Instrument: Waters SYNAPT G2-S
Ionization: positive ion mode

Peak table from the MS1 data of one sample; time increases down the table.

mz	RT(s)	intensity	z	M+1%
488.504	368	3.6e2	-	-
181.167	368	3.5e2	-	-
413.260	368	3.1e2	-	-
332.182	368	3.1e2	-	-
319.127	368	3.0e2	-	-
326.369	369	4.0e2	-	-
186.072	369	3.9e2	-	-
764.628	369	3.8e2	-	-
689.192	369	3.4e2	-	-
261.075	369	3.2e2	-	-
533.338	370	3.2e2	-	-
329.103	370	2.9e2	-	-
185.078	371	4.8e2	-	-
282.087	371	3.8e2	-	-
556.433	371	3.5e2	-	-
118.085	371	3.2e2	-	-
472.445	371	3.1e2	-	-
371.118	371	2.8e2	-	-
763.207	373	6.1e2	-	-
460.472	373	6.1e2	-	-
344.109	373	5.7e2	-	-
389.391	373	5.3e2	-	-
111.090	373	5.2e2	-	-
335.338	373	5.0e2	-	-
837.236	374	4.8e2	-	-
506.269	374	4.1e2	-	-
186.056	374	4.1e2	-	-
763.216	374	3.8e2	-	-
502.490	374	3.7e2	-	-
503.101	374	3.2e2	-	-
792.661	374	2.8e2	-	-
333.055	376	3.2e2	-	-
556.429	376	3.0e2	-	-
764.634	377	4.0e2	-	-
468.382	377	3.3e2	-	-
247.164	378	3.6e2	-	-
802.234	378	3.3e2	-	-
152.069	378	3.0e2	-	-
598.309	379	4.6e2	-	-
212.234	380	5.0e2	-	-
365.102	381	4.4e2	-	-
303.061	381	3.0e2	-	-
435.172	382	2.9e2	-	-
269.299	383	5.7e2	-	-
350.109	383	5.5e2	-	-
415.030	383	4.2e2	-	-
283.084	383	3.6e2	-	-
837.226	384	5.9e2	-	-
339.224	384	5.8e2	-	-
528.510	384	3.4e2	-	-
300.213	384	3.3e2	-	-
228.103	384	2.7e2	-	-
799.243	386	5.5e2	-	-
613.176	386	4.8e2	-	-
332.302	386	3.4e2	-	-
312.358	386	3.4e2	-	-
620.293	386	2.8e2	-	-
282.091	387	4.7e2	-	-
162.110	387	3.8e2	-	-
391.203	387	3.3e2	-	-
224.090	389	6.4e2	-	-
408.173	389	3.9e2	-	-
356.066	389	3.2e2	-	-
311.166	389	2.8e2	-	-
376.097	390	4.4e2	-	-
332.183	390	4.3e2	-	-
247.163	391	3.6e2	-	-
328.352	391	3.5e2	-	-
181.168	391	3.2e2	-	-
528.504	393	2.9e2	-	-
489.313	395	2.8e2	-	-
199.105	395	2.7e2	-	-
472.442	396	2.9e2	-	-
669.347	396	2.8e2	-	-
366.405	397	3.6e2	-	-
180.101	397	3.1e2	-	-
313.157	397	2.8e2	-	-
312.358	397	2.8e2	-	-
836.235	399	6.3e2	-	-
779.139	399	5.1e2	-	-
173.127	399	4.7e2	-	-
429.085	399	3.6e2	-	-
376.353	401	4.0e2	1	37
118.085	401	3.2e2	-	-
538.155	401	3.0e2	-	-
474.458	402	3.4e2	-	-
283.084	402	2.8e2	-	-
160.899	405	4.5e2	-	-
389.391	405	4.3e2	-	-
394.435	405	3.7e2	-	-
224.086	405	3.5e2	-	-
387.120	405	3.1e2	-	-
502.492	405	2.9e2	-	-
241.264	406	5.0e2	-	-
454.156	406	3.4e2	-	-
212.232	406	3.2e2	-	-
339.369	406	3.2e2	-	-
503.100	406	2.9e2	-	-
332.056	406	2.8e2	-	-
802.236	407	4.2e2	-	-
155.068	407	4.0e2	-	-
432.173	408	4.5e2	-	-
353.213	408	3.4e2	-	-
600.461	408	3.3e2	-	-
152.068	408	3.1e2	-	-
403.095	409	5.4e2	-	-
395.190	409	3.5e2	-	-
409.177	409	3.2e2	-	-
500.474	409	3.0e2	-	-
328.354	409	2.9e2	-	-
129.101	409	2.9e2	-	-
580.287	409	2.7e2	-	-
764.626	410	5.6e2	-	-
435.175	410	4.0e2	-	-
286.067	410	3.5e2	-	-
393.244	411	6.4e2	-	-
363.367	411	3.5e2	-	-
332.108	411	3.1e2	-	-
240.228	411	3.0e2	-	-
348.082	411	3.0e2	-	-
403.143	412	5.4e2	-	-
335.336	412	3.6e2	-	-
407.330	412	3.1e2	-	-
501.190	412	3.1e2	-	-
419.118	412	2.9e2	-	-
556.435	413	4.8e2	-	-
209.149	413	4.0e2	-	-
447.131	413	3.5e2	-	-
371.119	413	3.0e2	-	-
278.101	414	4.9e2	-	-
691.587	414	4.4e2	-	-
258.075	414	3.0e2	-	-
199.179	414	2.9e2	-	-
528.189	414	2.9e2	-	-
316.079	415	4.3e2	-	-
344.106	415	3.4e2	-	-
304.082	415	3.2e2	-	-
458.157	415	2.9e2	-	-
221.082	415	2.9e2	-	-
214.086	415	2.7e2	-	-
365.098	417	3.5e2	-	-
329.099	417	3.1e2	-	-
364.137	417	2.8e2	-	-
332.183	418	5.2e2	-	-
387.123	418	4.3e2	-	-
666.581	418	3.9e2	-	-
332.112	418	3.4e2	-	-
347.309	418	3.2e2	-	-
190.142	418	2.7e2	-	-
282.089	419	5.1e2	-	-
360.117	419	4.7e2	-	-
337.138	419	4.2e2	-	-
326.225	419	3.4e2	-	-
209.170	419	2.8e2	-	-
506.209	419	2.8e2	-	-
346.127	420	5.5e2	-	-
404.091	420	3.9e2	-	-
488.198	420	3.8e2	-	-
613.181	420	3.3e2	-	-
295.171	420	3.2e2	-	-
424.198	421	4.7e2	-	-
225.141	421	3.7e2	-	-
417.102	421	3.6e2	-	-
112.894	423	2.9e2	-	-
528.506	425	3.5e2	-	-
285.212	425	2.8e2	-	-
468.382	427	3.0e2	-	-
801.235	430	4.8e2	-	-
669.347	431	3.8e2	-	-
355.364	431	2.8e2	-	-
316.084	431	2.7e2	-	-
470.129	433	4.6e2	-	-
199.178	433	2.8e2	-	-
429.083	435	3.7e2	-	-
258.076	437	2.9e2	-	-
763.213	438	5.2e2	-	-
289.087	438	4.2e2	-	-
316.081	438	2.9e2	-	-
280.114	438	2.8e2	-	-
132.100	439	6.0e2	-	-
666.575	439	5.2e2	-	-
474.459	439	3.0e2	-	-
837.214	439	2.9e2	-	-
506.207	441	2.8e2	-	-
401.126	442	4.6e2	-	-
341.015	442	4.0e2	-	-
800.235	443	5.0e2	-	-
373.135	443	4.4e2	-	-
166.084	443	3.4e2	-	-
283.083	443	3.2e2	-	-
395.189	443	2.8e2	-	-
261.127	444	2.9e2	-	-
482.398	444	2.7e2	-	-
401.210	445	4.4e2	-	-
350.194	445	3.7e2	-	-
169.048	445	2.8e2	-	-
577.361	445	2.8e2	-	-
814.592	446	3.0e2	-	-
418.238	446	2.7e2	-	-
615.393	447	4.1e2	-	-
